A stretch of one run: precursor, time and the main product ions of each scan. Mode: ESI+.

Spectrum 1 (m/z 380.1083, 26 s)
- 146.0218 (5);
- 149.0284 (5);
- 155.0285 (18);
- 161.0294 (8);
- 164.0332 (10);
- 170.0341 (12);
- 177.0082 (4);
- 182.0346 (6);
- 189.0083 (5);
- 191.0389 (32);
- 200.0442 (100);
- 201.0495 (5);
- 203.0525 (86);
- 209.0487 (9);
- 219.0186 (5)

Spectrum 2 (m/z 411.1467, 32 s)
- 203.0528 (28);
- 231.0837 (100);
- 232.0878 (11)

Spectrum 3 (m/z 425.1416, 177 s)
- 131.0004 (3);
- 149.0126 (4);
- 425.1421 (100)

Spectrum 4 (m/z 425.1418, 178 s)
- 91.0550 (5);
- 131.0010 (12);
- 149.0092 (10);
- 167.0213 (7);
- 425.1414 (100)

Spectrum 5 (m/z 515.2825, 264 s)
- 513.2665 (14);
- 515.2812 (100)

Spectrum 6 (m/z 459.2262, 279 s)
- 86.0981 (4);
- 132.0979 (8);
- 251.0958 (6);
- 255.0926 (5);
- 259.1182 (10);
- 269.1035 (25);
- 273.0986 (10);
- 287.1158 (30);
- 288.1193 (5);
- 297.0966 (4);
- 298.1058 (5);
- 331.1569 (6);
- 349.1671 (23);
- 350.1755 (8);
- 367.1786 (100);
- 368.1809 (32);
- 373.1970 (4);
- 385.1898 (91);
- 386.1981 (17)

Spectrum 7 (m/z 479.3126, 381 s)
- 135.1171 (4);
- 477.3002 (20);
- 479.3114 (100)

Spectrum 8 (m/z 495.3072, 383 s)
- 493.2952 (7);
- 493.3453 (4);
- 495.3073 (100)

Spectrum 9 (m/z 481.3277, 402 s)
- 478.3142 (5);
- 479.3122 (58);
- 481.3296 (100)

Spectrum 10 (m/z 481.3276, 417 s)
- 463.3216 (6);
- 464.3239 (4);
- 479.2550 (7);
- 479.3123 (24);
- 481.3275 (100)

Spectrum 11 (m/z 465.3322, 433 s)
- 463.3220 (15);
- 465.3338 (100)

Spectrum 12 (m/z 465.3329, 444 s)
- 133.0855 (6);
- 283.1746 (2);
- 462.3055 (3);
- 463.3123 (5);
- 465.3340 (100)

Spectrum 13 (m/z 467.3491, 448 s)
- 443.3514 (13);
- 465.3329 (10);
- 467.3489 (100)

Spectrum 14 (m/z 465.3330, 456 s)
- 463.3143 (4);
- 465.3342 (100)

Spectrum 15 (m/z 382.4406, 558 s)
- 80.9500 (6);
- 382.4405 (100)

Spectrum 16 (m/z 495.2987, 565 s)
- 184.8885 (2);
- 495.2979 (100)

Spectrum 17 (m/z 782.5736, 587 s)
- 184.0729 (100);
- 185.0747 (6);
- 461.2018 (7);
- 782.5684 (11)

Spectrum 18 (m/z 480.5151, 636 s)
- 228.2300 (6);
- 256.2629 (6);
- 257.2655 (3);
- 480.5141 (100)

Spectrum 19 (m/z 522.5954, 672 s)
- 135.0007 (9);
- 381.3280 (8);
- 522.5972 (100)

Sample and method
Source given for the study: food metagenome
Mass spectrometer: maXis
Preparation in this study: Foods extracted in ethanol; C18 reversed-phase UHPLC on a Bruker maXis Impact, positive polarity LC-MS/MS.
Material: food
Method: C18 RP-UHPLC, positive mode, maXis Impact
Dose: 10x dilution
Extract: ethanol
Project: FOOD Project - Plate 1
Accession: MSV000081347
